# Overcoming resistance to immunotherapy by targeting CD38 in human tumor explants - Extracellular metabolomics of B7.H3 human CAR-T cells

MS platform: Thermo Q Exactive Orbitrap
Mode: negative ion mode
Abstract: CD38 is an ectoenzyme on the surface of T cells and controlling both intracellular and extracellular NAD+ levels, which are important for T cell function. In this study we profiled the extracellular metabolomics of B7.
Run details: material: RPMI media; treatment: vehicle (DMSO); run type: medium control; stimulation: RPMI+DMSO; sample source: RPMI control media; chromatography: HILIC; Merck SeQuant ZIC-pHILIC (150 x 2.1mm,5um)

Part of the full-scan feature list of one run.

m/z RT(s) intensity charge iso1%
216.944 527 5.3e5 - -
112.988 527 4.8e5 - -
202.072 527 4.6e5 - -
208.934 528 1.2e6 - -
361.007 528 1.2e6 - -
151.026 528 1.1e6 - -
154.014 528 8.1e5 - -
125.001 528 6.2e5 - -
404.084 528 5.2e5 - -
199.048 528 4.3e5 - -
145.020 529 2.7e6 - -
88.004 529 2.7e6 - -
182.987 529 2.0e6 - -
174.045 529 1.7e6 - -
142.051 529 1.5e6 - -
129.032 529 1.3e6 - -
237.124 529 1.0e6 - -
247.045 529 9.5e5 - -
218.103 529 8.5e5 - -
280.049 529 7.9e5 - -
102.019 529 7.8e5 - -
144.066 529 7.1e5 - -
275.088 529 6.4e5 - -
103.999 529 5.4e5 - -
216.993 530 2.3e6 - -
88.040 530 1.7e6 - -
187.025 530 1.5e6 - -
157.037 530 1.3e6 - -
178.051 530 1.2e6 - -
534.218 530 1.1e6 - -
112.015 530 9.8e5 - -
128.042 530 8.9e5 - -
363.037 530 8.5e5 - -
74.940 530 7.4e5 - -
395.097 530 6.9e5 - -
215.049 532 2.5e6 - -
192.066 532 2.1e6 - -
128.041 532 1.9e6 - -
217.015 532 1.6e6 - -
305.051 532 1.6e6 - -
275.040 532 1.3e6 - -
857.352 532 1.2e6 2 96
391.033 532 7.2e5 - -
128.010 532 6.9e5 - -
184.061 532 6.0e5 - -
88.988 532 5.5e5 - -
177.040 532 5.0e5 - -
801.834 533 2.1e6 2 76
231.051 533 1.2e6 - -
166.039 533 1.1e6 - -
70.946 533 1.1e6 - -
74.025 533 9.8e5 - -
144.030 533 5.2e5 - -
153.019 533 4.0e5 - -
72.943 534 2.3e6 - -
201.040 534 1.5e6 - -
155.059 534 1.4e6 - -
185.003 534 1.2e6 - -
212.021 534 1.1e6 - -
228.993 534 1.0e6 - -
241.029 534 9.6e5 - -
153.030 534 7.8e5 - -
170.046 534 7.6e5 - -
91.739 534 4.5e5 - -
123.061 535 2.0e6 - -
291.072 535 1.5e6 - -
293.051 535 1.2e6 - -
146.046 535 9.8e5 - -
110.072 535 9.1e5 - -
291.083 535 8.9e5 - -
216.944 535 7.7e5 - -
351.121 535 7.0e5 - -
334.126 535 6.6e5 - -
190.039 535 6.3e5 - -
139.051 535 5.4e5 - -
292.072 536 2.2e6 - -
439.148 536 2.2e6 - -
176.056 536 2.2e6 - -
242.080 536 2.1e6 - -
403.082 536 2.0e6 - -
391.088 536 1.6e6 - -
194.049 536 1.3e6 - -
263.096 536 1.2e6 - -
168.024 536 1.2e6 - -
316.026 536 1.1e6 - -
213.017 536 9.8e5 - -
237.061 536 9.2e5 - -
158.046 536 8.3e5 - -
554.158 536 7.5e5 - -
108.902 536 6.4e5 - -
369.110 537 2.7e6 - -
215.115 537 2.0e6 - -
82.954 537 1.6e6 - -
183.006 537 1.6e6 - -
217.015 537 1.0e6 - -
159.066 537 8.5e5 - -
84.951 537 7.0e5 - -
214.049 538 2.3e6 - -
155.011 538 1.6e6 - -
343.042 538 1.4e6 - -
248.069 538 1.3e6 - -
318.010 538 1.1e6 - -
162.077 538 9.1e5 - -
172.097 538 4.5e5 - -
165.050 540 2.0e6 - -
165.030 540 1.5e6 - -
364.056 540 1.4e6 - -
165.051 540 1.1e6 - -
352.057 540 1.0e6 - -
298.114 540 9.1e5 - -
233.066 540 6.4e5 - -
383.100 541 2.8e6 - -
269.013 541 2.3e6 - -
335.042 541 1.5e6 - -
309.063 541 1.4e6 - -
337.106 541 6.8e5 - -
134.894 541 4.2e5 - -
345.104 542 1.8e6 - -
331.088 542 1.8e6 - -
222.999 542 1.6e6 - -
195.810 542 1.3e6 - -
214.946 542 1.0e6 - -
199.804 542 8.8e5 - -
368.088 542 7.9e5 - -
526.126 542 7.5e5 - -
336.062 542 7.5e5 - -
268.017 542 6.7e5 - -
387.060 542 6.6e5 - -
97.973 542 6.3e5 - -
169.062 542 5.4e5 - -
112.051 543 2.5e6 - -
268.103 543 2.4e6 - -
197.808 543 2.0e6 - -
532.155 543 1.9e6 - -
527.122 543 1.8e6 - -
92.047 543 1.3e6 - -
172.061 543 1.3e6 - -
179.020 543 9.4e5 - -
373.044 543 7.9e5 - -
268.067 543 5.7e5 - -
247.059 543 5.0e5 - -
368.073 543 4.8e5 - -
88.274 543 3.3e5 - -
165.034 544 2.8e6 - -
264.072 544 2.1e6 - -
84.009 544 1.7e6 - -
164.071 544 1.4e6 - -
449.077 544 1.2e6 - -
111.008 544 1.1e6 - -
91.028 544 6.2e5 - -
176.038 544 4.9e5 - -
158.061 544 4.2e5 - -
181.071 545 2.1e6 - -
159.030 545 1.8e6 - -
540.141 545 1.7e6 - -
72.993 545 1.3e6 - -
177.040 545 1.2e6 - -
116.972 545 7.4e5 - -
194.045 545 7.1e5 - -
239.023 545 6.3e5 - -
89.044 545 5.5e5 - -
351.092 545 4.3e5 - -
121.050 545 3.9e5 - -
122.061 547 1.3e6 - -
366.073 547 6.7e5 - -
427.061 547 4.4e5 - -
235.046 548 2.6e6 - -
493.100 548 2.1e6 - -
116.071 548 1.6e6 - -
148.991 548 1.6e6 - -
249.025 548 1.3e6 - -
341.109 548 1.2e6 - -
112.040 548 1.1e6 - -
225.061 548 1.1e6 - -
176.071 548 1.0e6 - -
299.098 548 9.9e5 - -
255.072 548 9.9e5 - -
239.077 548 8.6e5 - -
178.072 548 7.2e5 - -
107.035 548 6.0e5 - -
277.033 548 5.2e5 - -
140.035 548 5.2e5 - -
168.066 548 4.9e5 - -
381.101 548 4.2e5 - -
457.063 548 3.6e5 - -
94.030 548 2.6e5 - -
73.029 549 2.6e6 - -
293.010 549 2.0e6 - -
151.984 549 1.2e6 - -
335.062 549 1.1e6 - -
141.017 549 1.0e6 - -
135.045 549 1.0e6 - -
330.051 549 1.0e6 - -
110.024 549 9.9e5 - -
425.063 549 9.3e5 - -
151.051 549 6.5e5 - -
161.052 549 5.8e5 - -
137.024 549 5.1e5 - -
138.056 549 5.0e5 - -
141.004 549 4.8e5 - -
